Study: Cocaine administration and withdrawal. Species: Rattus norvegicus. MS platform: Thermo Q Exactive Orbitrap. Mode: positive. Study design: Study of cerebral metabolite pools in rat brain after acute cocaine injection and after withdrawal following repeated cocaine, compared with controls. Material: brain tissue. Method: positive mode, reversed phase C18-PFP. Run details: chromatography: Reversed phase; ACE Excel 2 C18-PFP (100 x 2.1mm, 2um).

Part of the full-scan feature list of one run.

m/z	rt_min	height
663.6	5.42	2.8e4
323.2	5.42	2.7e4
351.3	5.42	2.4e4
180.3	5.42	1.1e5
378.3	5.42	7.0e4
818.4	5.42	5.7e4
690.4	5.42	4.3e4
300.3	5.42	4.1e4
525.3	5.42	3.2e4
315.2	5.42	3.2e4
413.5	5.42	2.7e4
474.3	5.42	2.7e4
427.3	5.42	2.7e4
553.7	5.42	2.6e4
519.3	5.42	2.5e4
263.0	5.42	2.4e4
318.2	5.43	8.9e4
684.4	5.43	4.4e4
379.3	5.43	3.3e4
480.4	5.43	3.1e4
719.4	5.43	2.8e4
644.3	5.43	2.7e4
646.3	5.43	2.6e4
714.2	5.44	4.6e4
319.1	5.44	3.2e4
268.5	5.44	3.1e4
191.2	5.44	3.0e4
386.6	5.44	3.0e4
719.7	5.44	2.8e4
766.3	5.44	2.8e4
718.3	5.44	2.6e4
767.4	5.44	2.6e4
762.6	5.44	2.6e4
810.5	5.44	2.4e4
641.6	5.45	6.5e4
722.4	5.45	5.3e4
679.6	5.45	4.8e4
630.5	5.45	4.0e4
666.2	5.45	3.9e4
674.5	5.45	3.3e4
601.3	5.45	3.3e4
727.6	5.45	3.3e4
198.2	5.45	1.0e5
546.4	5.45	7.6e4
590.4	5.45	7.5e4
678.3	5.45	7.2e4
639.5	5.45	6.9e4
595.4	5.45	6.4e4
415.4	5.45	5.7e4
547.4	5.45	5.5e4
683.6	5.45	5.1e4
498.4	5.45	5.1e4
459.4	5.45	4.9e4
544.4	5.45	4.8e4
596.5	5.45	4.8e4
586.5	5.45	4.0e4
320.2	5.45	2.9e4
327.3	5.45	2.9e4
426.2	5.45	2.9e4
682.4	5.45	2.9e4
587.4	5.45	2.6e4
487.3	5.45	2.4e4
366.4	5.45	2.4e4
411.3	5.45	2.4e4
463.4	5.46	7.7e4
458.3	5.46	7.6e4
419.4	5.46	7.4e4
689.4	5.46	7.3e4
551.5	5.46	6.8e4
443.4	5.46	3.5e4
410.3	5.46	3.5e4
278.1	5.46	3.3e4
454.2	5.46	2.9e4
326.3	5.46	2.8e4
906.6	5.46	2.8e4
322.2	5.46	2.6e4
520.5	5.47	7.0e4
414.3	5.47	5.7e4
485.4	5.47	2.8e4
514.5	5.47	2.4e4
399.4	5.47	8.8e4
478.3	5.47	7.4e4
536.3	5.47	5.1e4
265.0	5.48	5.7e4
570.2	5.48	4.9e4
621.1	5.48	4.7e4
535.9	5.48	4.6e4
511.6	5.48	4.1e4
619.9	5.48	3.7e4
352.5	5.48	3.3e4
589.3	5.48	3.3e4
622.4	5.48	2.9e4
534.4	5.48	2.7e4
543.5	5.48	2.6e4
264.4	5.49	1.2e5
607.3	5.49	6.7e4
569.2	5.49	6.3e4
469.4	5.49	5.3e4
573.4	5.49	5.3e4
290.0	5.49	4.8e4
273.0	5.49	4.1e4
291.1	5.49	3.4e4
812.0	5.49	3.1e4
550.3	5.49	2.4e4
282.2	5.49	9.1e4
606.2	5.49	5.7e4
283.1	5.49	3.5e4
375.3	5.50	9.7e4
578.2	5.50	2.7e4
905.0	5.50	2.6e4
882.5	5.50	2.5e4
425.4	5.51	3.9e4
464.7	5.51	2.6e4
660.6	5.51	2.6e4
604.3	5.51	2.4e4
492.2	5.52	3.4e4
661.4	5.52	6.1e4
604.5	5.52	3.2e4
350.2	5.52	3.2e4
443.5	5.52	3.0e4
191.2	5.52	2.9e4
600.4	5.52	2.8e4
493.3	5.52	2.6e4
642.2	5.53	1.1e5
96.1	5.53	7.6e4
663.4	5.53	6.0e4
521.7	5.53	5.0e4
451.3	5.53	4.6e4
329.3	5.53	3.6e4
103.3	5.53	3.4e4
334.3	5.53	2.9e4
395.3	5.53	2.9e4
360.2	5.53	2.6e4
311.3	5.53	2.5e4
467.3	5.53	2.5e4
556.4	5.53	2.5e4
457.4	5.53	2.5e4
351.3	5.54	7.0e4
639.7	5.54	5.7e4
681.1	5.54	5.1e4
664.4	5.54	4.3e4
667.4	5.54	4.0e4
881.9	5.54	3.7e4
420.3	5.54	3.3e4
429.5	5.54	3.3e4
697.7	5.54	2.8e4
343.4	5.54	2.5e4
472.5	5.54	2.5e4
655.2	5.54	2.4e4
421.3	5.54	2.4e4
680.1	5.54	5.8e4
496.4	5.54	5.0e4
385.5	5.54	3.2e4
908.2	5.54	2.8e4
332.0	5.55	1.0e5
315.1	5.55	8.2e4
336.3	5.55	4.0e4
292.2	5.55	3.7e4
380.2	5.55	3.1e4
297.3	5.55	2.8e4
379.3	5.56	6.3e4
330.2	5.56	5.2e4
903.9	5.56	3.7e4
314.3	5.56	3.6e4
685.5	5.56	3.5e4
633.6	5.56	3.3e4
341.4	5.56	2.9e4
607.5	5.56	5.2e4
526.5	5.56	3.6e4
681.5	5.56	3.1e4
268.8	5.56	2.9e4
694.4	5.56	2.4e4
677.8	5.57	9.9e4
316.3	5.57	9.3e4
318.2	5.57	7.0e4
679.3	5.57	6.5e4
326.3	5.57	5.1e4
544.4	5.57	3.7e4
887.0	5.57	3.3e4
270.4	5.57	3.0e4
615.6	5.57	3.0e4
693.2	5.57	2.8e4
918.5	5.57	2.7e4
300.4	5.58	1.1e5
320.2	5.58	1.1e5
325.3	5.58	9.1e4
502.4	5.58	8.4e4
638.2	5.58	7.1e4
309.2	5.58	6.6e4
635.3	5.58	6.1e4
692.2	5.58	3.6e4
583.6	5.58	3.3e4
677.4	5.58	3.3e4
303.3	5.58	2.7e4
327.3	5.58	2.7e4
377.4	5.58	1.1e5
355.4	5.58	4.6e4
616.6	5.58	2.6e4
423.3	5.59	2.6e4
296.2	5.60	6.3e4
301.4	5.60	5.5e4
422.3	5.60	5.3e4
476.6	5.60	2.7e4
364.2	5.60	2.4e4
335.2	5.61	6.9e4
427.4	5.61	6.2e4
639.5	5.61	6.2e4
282.6	5.61	4.6e4
333.2	5.61	4.3e4
624.3	5.61	3.3e4
164.3	5.61	3.2e4
909.6	5.61	3.1e4
823.6	5.61	2.8e4
670.2	5.61	2.6e4
715.3	5.61	2.4e4
271.3	5.61	4.2e4
656.3	5.61	3.7e4
268.5	5.62	2.8e4
461.6	5.62	2.5e4
640.4	5.63	4.7e4
456.4	5.63	2.9e4
398.1	5.64	4.5e4
521.7	5.64	3.4e4
689.7	5.65	5.0e4
256.4	5.65	4.5e4
449.5	5.65	3.8e4
882.4	5.65	3.1e4
752.3	5.65	2.9e4
698.2	5.65	2.7e4
622.3	5.65	2.6e4
753.6	5.65	2.4e4
704.3	5.65	2.6e4
465.3	5.65	2.4e4
563.4	5.66	6.3e4
565.2	5.66	6.2e4
782.5	5.66	5.6e4
325.3	5.66	5.4e4
346.1	5.66	5.0e4
351.4	5.66	4.8e4
567.3	5.66	3.7e4
479.3	5.66	3.4e4
904.2	5.66	3.3e4
647.5	5.66	3.3e4
645.5	5.66	2.8e4
299.3	5.66	2.6e4
343.1	5.67	9.3e4
760.5	5.67	9.1e4
648.6	5.67	8.8e4
336.5	5.67	8.5e4
342.3	5.67	8.3e4
354.4	5.67	6.4e4
709.3	5.67	5.9e4
713.3	5.67	4.8e4
547.4	5.67	4.1e4
341.1	5.67	3.9e4
751.4	5.67	3.9e4
464.5	5.67	3.7e4
480.3	5.67	3.4e4
340.2	5.67	3.0e4
864.4	5.67	3.0e4
792.4	5.67	2.8e4
749.7	5.67	2.7e4
876.6	5.67	2.6e4
646.5	5.67	2.4e4
353.4	5.67	1.2e5
708.2	5.67	7.8e4
352.5	5.67	4.5e4
732.4	5.67	3.5e4
907.5	5.67	3.1e4
95.7	5.67	2.8e4
687.5	5.67	2.6e4
331.2	5.68	4.9e4
363.2	5.68	2.5e4
356.2	5.68	2.4e4
322.2	5.69	1.1e5
327.3	5.69	7.9e4
607.6	5.69	5.4e4
662.4	5.69	5.3e4
282.4	5.69	5.2e4
305.3	5.69	3.6e4
882.8	5.70	3.2e4
733.5	5.71	3.8e4
661.5	5.71	3.1e4
367.2	5.71	2.4e4
357.2	5.72	7.9e4
640.0	5.72	7.1e4
662.1	5.72	6.8e4
339.4	5.72	4.3e4
358.2	5.72	3.7e4
591.1	5.72	3.5e4
697.3	5.72	3.1e4
491.2	5.72	2.7e4
905.3	5.72	2.6e4
693.3	5.72	2.5e4
485.4	5.72	2.4e4
682.9	5.72	2.4e4
303.3	5.72	2.4e4
337.3	5.72	7.7e4
584.1	5.72	7.1e4
660.3	5.72	3.7e4
881.9	5.72	3.7e4
906.2	5.72	3.5e4
335.3	5.72	3.5e4
615.2	5.72	3.2e4
890.7	5.72	2.9e4
365.3	5.72	2.7e4
869.5	5.72	2.6e4
167.1	5.73	1.1e5
690.1	5.73	8.4e4
548.1	5.73	7.7e4
315.0	5.73	7.2e4
818.4	5.73	6.6e4
332.0	5.73	6.5e4
584.4	5.73	6.3e4
114.2	5.73	6.2e4
606.3	5.73	4.6e4
298.2	5.73	4.3e4
684.2	5.73	4.1e4
366.3	5.73	4.0e4
239.3	5.73	3.6e4
583.5	5.73	3.5e4
505.2	5.73	3.4e4
605.5	5.73	3.3e4
202.0	5.73	3.3e4
717.2	5.73	3.3e4
886.6	5.73	3.1e4
223.2	5.73	3.1e4
449.6	5.73	2.9e4
193.0	5.73	2.9e4
627.6	5.73	2.9e4
654.2	5.73	2.7e4
263.0	5.73	2.6e4
521.6	5.73	2.6e4
878.7	5.73	2.6e4
622.4	5.73	2.6e4
910.6	5.73	2.5e4
909.2	5.73	2.4e4
362.1	5.73	2.4e4
608.4	5.74	1.1e5
256.8	5.74	4.5e4
171.2	5.74	2.9e4
846.5	5.74	2.6e4
452.4	5.74	2.6e4
720.6	5.75	3.2e4
721.3	5.76	1.0e5
361.3	5.76	6.3e4
389.3	5.76	3.6e4
441.2	5.77	2.4e4
538.2	5.78	7.0e4
308.3	5.78	4.2e4
717.4	5.78	2.9e4
440.1	5.78	2.9e4
315.2	5.78	6.0e4
688.2	5.78	3.0e4
324.3	5.78	2.6e4
300.2	5.79	1.1e5
566.3	5.79	7.8e4
786.5	5.79	4.6e4
305.3	5.79	3.5e4
268.9	5.80	2.7e4
565.6	5.81	2.9e4
145.2	5.82	8.0e4
104.2	5.82	6.7e4
332.1	5.82	5.2e4
160.4	5.82	5.0e4
191.2	5.82	4.0e4
808.7	5.82	3.4e4
234.1	5.82	3.1e4
195.1	5.82	2.8e4
274.4	5.82	2.6e4
164.9	5.82	6.6e4
129.2	5.82	3.5e4
820.3	5.82	3.1e4
85.2	5.82	2.6e4
192.2	5.83	2.5e4
96.0	5.84	5.3e4
845.5	5.84	3.7e4
613.5	5.84	3.4e4
864.8	5.84	2.8e4
664.2	5.84	2.6e4
589.5	5.84	2.5e4
766.4	5.84	2.4e4
744.3	5.85	8.6e4
640.4	5.85	6.4e4
633.3	5.85	6.2e4
591.4	5.85	4.7e4
375.1	5.85	4.6e4
632.2	5.85	3.9e4
669.0	5.85	3.9e4
904.9	5.85	3.8e4
582.3	5.85	3.7e4
374.1	5.85	3.6e4
583.4	5.85	3.1e4
585.3	5.85	3.1e4
673.6	5.85	3.0e4
617.5	5.85	2.9e4
629.8	5.85	2.8e4
581.4	5.85	2.7e4
850.6	5.85	2.6e4
675.6	5.85	2.6e4
